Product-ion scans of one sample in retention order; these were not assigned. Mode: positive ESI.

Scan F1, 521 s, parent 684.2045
149.0455 28
167.0538 45
225.0443 48
239.0968 33
240.1036 31
283.0264 25
285.0108 26
299.0609 48
300.0614 35
355.0686 52
359.0345 52
361.0316 27
429.0865 100
430.0889 47

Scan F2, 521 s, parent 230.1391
107.0868 9
121.0645 6
124.0853 6
125.1044 7
132.0424 6
139.0918 9
146.0679 7
148.0871 12
164.9629 7
172.0946 14
175.1044 6
214.1207 11
220.1019 8
230.1412 100

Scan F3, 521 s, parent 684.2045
167.0544 17
225.0440 16
239.0973 35
240.0944 14
285.0018 14
295.1013 12
299.0630 19
355.0724 24
359.0294 45
360.0346 24
429.0907 100
430.0936 27
431.0833 30
684.2092 26

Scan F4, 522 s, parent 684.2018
149.0449 13
167.0559 20
225.0423 25
239.0980 45
295.1048 9
299.0619 17
355.0706 47
356.0752 18
357.0696 14
359.0273 32
429.0878 100
430.0905 37
431.0905 23
684.2087 22

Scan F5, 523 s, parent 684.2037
149.0452 15
167.0542 20
225.0430 26
239.0965 37
285.0103 18
299.0654 23
355.0702 50
356.0699 14
357.0688 10
359.0284 33
429.0886 100
430.0897 40
431.0848 32
684.2015 26

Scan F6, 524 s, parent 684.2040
167.0552 19
225.0446 24
239.0946 38
240.0955 9
299.0607 18
355.0696 40
356.0699 14
357.0678 8
359.0287 27
360.0285 9
429.0885 100
430.0919 37
431.0860 20
684.2052 25

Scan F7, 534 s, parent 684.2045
149.0457 50
167.0546 27
225.0415 65
226.0384 29
239.0947 60
285.0132 55
295.1028 34
341.0190 26
355.0731 73
356.0664 36
359.0324 100
429.0836 97
430.0883 28
684.1959 62

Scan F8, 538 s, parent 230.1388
105.0550 10
124.0869 7
131.0572 9
148.0866 34
161.0803 9
171.0925 8
173.1060 21
174.1022 18
184.8857 14
189.1025 8
190.1074 9
190.9031 11
213.1907 10
230.1404 100

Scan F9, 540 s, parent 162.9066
83.0577 64
93.9388 43
110.0730 45
121.0421 48
121.0770 60
122.0820 100
122.9878 47
123.0795 36
124.0965 40
125.0715 47
130.0637 36
136.0882 53
148.0912 52
149.9704 40

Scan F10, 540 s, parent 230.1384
120.0868 11
122.9779 11
124.0741 14
124.0920 10
142.0875 12
145.0798 10
148.0881 23
149.0835 23
161.0205 11
173.1034 14
189.1195 9
190.0932 15
203.1366 14
230.1400 100

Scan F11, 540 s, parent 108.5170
107.9715 27
108.0793 100
108.5184 37

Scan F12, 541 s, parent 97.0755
96.0566 7
97.0405 10
97.0743 100
97.1003 14

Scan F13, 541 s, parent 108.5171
98.0057 100

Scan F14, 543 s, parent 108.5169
81.0456 85
82.0577 64
92.0485 100
98.0068 67

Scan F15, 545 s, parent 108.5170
94.0542 100

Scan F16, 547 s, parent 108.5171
108.0546 8
108.0805 100

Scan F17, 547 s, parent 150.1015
80.9478 21
82.0624 10
82.9434 18
107.8764 10
109.0772 12
110.0726 8
110.0860 7
116.9678 12
121.0441 8
133.0610 18
133.0777 13
134.0682 7
135.0544 8
150.0997 100

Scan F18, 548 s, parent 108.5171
80.9368 100

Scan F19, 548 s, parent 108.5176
107.9600 27
108.0564 100
108.0793 93

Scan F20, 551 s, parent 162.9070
120.0780 54
122.0818 22
123.0872 29
124.0860 52
133.9695 26
135.9695 42
136.0835 20
137.1017 31
145.9818 29
148.0857 100
148.9590 44
150.0941 29
150.9805 24
153.9816 28

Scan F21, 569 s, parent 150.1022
80.9432 26
82.9441 41
83.0634 33
92.9659 25
109.0731 100
110.0590 29
116.9685 28
117.0632 14
123.1315 22
124.0920 56
133.0735 40
134.0707 21
136.1017 33
139.0560 38

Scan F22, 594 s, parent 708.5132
327.0780 25
383.1450 11
439.2038 48
440.2062 8
495.2614 62
496.2713 18
551.3337 13
607.3954 22
663.4533 100
664.4590 38
706.1505 51
706.4814 59
706.8152 22
708.5123 13

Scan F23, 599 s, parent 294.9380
90.9755 100
125.0778 6
145.0880 5
154.0939 7
158.9621 72
186.0819 5
188.0830 7
192.0979 5
193.1129 5
213.0962 8
215.0152 6
226.9518 22
279.0728 8
280.1268 6

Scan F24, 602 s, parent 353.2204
83.0586 5
124.0841 17
148.0873 34
214.8959 3
216.9026 4
219.8797 3
230.1399 100
231.1413 18
270.0521 4
286.8838 7
287.9475 4
288.8819 7
290.8731 6
324.8123 4

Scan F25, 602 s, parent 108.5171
86.0059 13
87.0042 100
88.0042 9
95.0113 12
96.0090 94
97.0086 22
98.0118 14
104.0165 3
105.0139 15
106.0145 27
107.0147 9

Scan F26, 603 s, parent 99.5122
87.0033 8
88.0044 30
89.0011 7
96.0084 15
97.0096 100
98.0072 29

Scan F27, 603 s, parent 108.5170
77.9986 3
86.0061 14
87.0038 96
95.0107 16
96.0089 100
97.0109 10
98.0128 20
99.9471 5
105.0146 20
106.0142 15
107.0154 6

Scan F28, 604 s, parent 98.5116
77.9973 3
86.0066 4
87.0036 66
88.0045 16
88.0223 7
90.9472 5
95.0108 5
96.0087 100
97.0092 56

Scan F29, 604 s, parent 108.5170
77.9995 5
86.0058 15
87.0037 93
95.0111 14
96.0087 100
98.0119 3
99.9456 3
105.0150 12

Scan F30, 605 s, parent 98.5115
77.9992 3
87.0036 78
88.0040 14
88.0226 4
90.9457 4
95.0110 3
96.0089 100
97.0092 31

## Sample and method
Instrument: maXis 4G
Run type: blank
Dataset: AMG Bloom Attack
